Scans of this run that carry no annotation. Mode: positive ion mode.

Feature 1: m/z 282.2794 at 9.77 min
123.1179   20
139.1480   17
149.1406   19
240.2657   15
280.0546   11
282.2823   100

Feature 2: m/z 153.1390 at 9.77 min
152.0699   31
152.1161   19
153.0973   16
153.1397   100

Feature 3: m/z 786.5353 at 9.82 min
122.0935   2
123.0921   12
124.0871   100
125.0825   23
383.1443   6
384.1411   2
439.2032   8
440.2073   4
495.2692   21
496.2669   7
551.3332   9
552.3360   3
607.3927   10
608.4044   4
663.4536   42
664.4559   18
665.4473   3
786.5386   8

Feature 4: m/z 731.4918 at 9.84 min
439.2040   3
440.1964   2
495.2635   5
545.3754   2
551.3305   3
663.4510   8
664.4598   2
665.4740   2
685.4279   3
685.4530   3
685.5804   2
686.4371   45
687.4413   100
688.4376   28
689.4514   7
706.7944   2
707.1630   3
727.4658   5
728.4656   5
729.4672   6
731.4875   40

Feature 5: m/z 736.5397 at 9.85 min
75.0997   11
327.0777   24
330.0436   12
341.2422   8
439.2068   44
440.1976   12
495.2606   33
496.2630   31
496.2999   13
551.3131   17
552.3345   26
553.3254   13
607.3847   31
647.4340   10
663.4540   52
664.4500   36
668.6543   6
679.4562   10
690.3101   10
731.7428   5
733.4857   42
736.5434   100

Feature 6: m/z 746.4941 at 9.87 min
83.0600   12
84.0653   5
87.0898   6
307.1067   4
327.0767   17
383.1400   7
384.1370   7
439.1975   41
440.2179   7
495.2599   37
496.2691   14
551.3236   26
552.3246   13
553.3227   5
607.3835   32
608.3960   7
663.4489   100
664.4501   21
665.4515   12
685.4368   13
686.4415   4
746.4863   4

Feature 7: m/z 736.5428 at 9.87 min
75.0965   24
175.1492   12
251.0337   10
327.0766   20
384.1348   14
440.1919   10
495.2600   60
551.3287   10
602.3704   14
607.3909   24
607.5782   13
609.3842   15
653.9774   13
663.4294   19
663.4695   29
664.4580   14
732.5002   11
733.4867   44
733.5901   11
734.5172   13
734.7874   13
736.5389   100

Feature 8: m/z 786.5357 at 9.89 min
123.0911   15
124.0866   100
125.0831   16
127.0843   3
383.1501   2
439.1960   4
495.2614   12
496.2636   3
551.3254   3
552.3207   4
607.3853   6
608.3898   3
663.4495   22
664.4559   16
665.4755   3
781.8578   2
786.5430   5

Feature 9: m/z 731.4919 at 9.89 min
257.2627   7
383.1406   4
387.2638   7
393.4401   6
439.1964   5
495.2642   13
551.3187   13
607.3759   4
663.2711   5
663.4464   7
663.4747   7
664.4439   8
685.4352   5
686.4361   66
687.4373   100
688.4258   25
690.9936   6
727.4418   3
728.4540   5
729.4478   4
729.6678   7
731.4897   39

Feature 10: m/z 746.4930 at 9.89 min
83.0583   24
84.0452   16
85.0741   12
87.0591   24
88.0832   10
238.0755   9
359.0283   9
383.1318   31
416.1972   12
439.1974   20
495.2622   40
496.2705   13
497.2606   9
551.3338   29
552.3494   10
607.3771   25
663.4485   100
664.4441   37
665.4462   11
685.4318   29
686.4111   12
743.6125   14

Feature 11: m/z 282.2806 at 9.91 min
221.2286   8
223.2427   25
228.1877   9
240.2768   18
241.2733   4
247.2389   3
282.2765   100

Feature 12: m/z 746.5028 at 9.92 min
83.0601   49
85.0614   23
87.0936   40
151.1346   39
226.9823   39
259.9623   34
281.0606   21
285.0090   14
307.2750   34
439.1871   49
495.2629   53
551.3265   40
552.3566   39
608.4022   27
663.4037   30
663.4553   100
664.4497   25
677.4865   19
685.4254   14
687.4337   30
720.0670   32
743.7622   27

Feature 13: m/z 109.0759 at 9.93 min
108.0822   14
109.0779   100

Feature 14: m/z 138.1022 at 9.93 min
110.0683   13
138.1033   100

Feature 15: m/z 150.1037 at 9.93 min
82.9449   72
136.1121   100

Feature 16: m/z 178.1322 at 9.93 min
109.0986   15
178.1335   100

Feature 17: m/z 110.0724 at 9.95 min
93.0466   4
110.0714   100

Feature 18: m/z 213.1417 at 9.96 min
115.9642   24
126.0777   29
131.1334   36
145.0438   33
170.1918   100
174.9871   31
195.0758   36
198.8990   19
213.1404   88

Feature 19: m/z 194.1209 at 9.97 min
125.0842   8
137.1096   7
148.0937   7
150.0940   9
151.0979   5
152.9444   8
167.1181   5
175.1007   14
194.1176   100

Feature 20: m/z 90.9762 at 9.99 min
78.0006   10
78.9987   36
84.9330   3
84.9466   15
88.0046   100
88.0636   4
88.1023   3
89.0036   21

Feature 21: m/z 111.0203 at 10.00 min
78.9983   5
79.9958   3
84.9940   5
87.0037   43
88.0055   38
89.0012   16
90.0071   5
91.0071   13
92.0058   6
96.0102   6
97.0099   25
98.0066   11
98.9614   6
99.0126   26
100.0130   50
100.9550   4
101.0117   7
106.0143   10
109.0196   22
111.0206   100

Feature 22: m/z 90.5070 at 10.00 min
79.0003   16
81.9386   15
82.9957   16
83.9977   35
87.0038   61
88.0034   100
89.0011   25

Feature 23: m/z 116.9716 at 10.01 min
76.9317   19
85.9440   30
95.9592   31
113.9577   29
116.9712   100

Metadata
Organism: Homo sapiens
MS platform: maXis
This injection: method: C18 reverse phase, ESI positive, maXis; dentition stage: Mixed; clinical group: healthy, caries free; extract: methanol-water (4:1); material: saliva
Project: Children Saliva
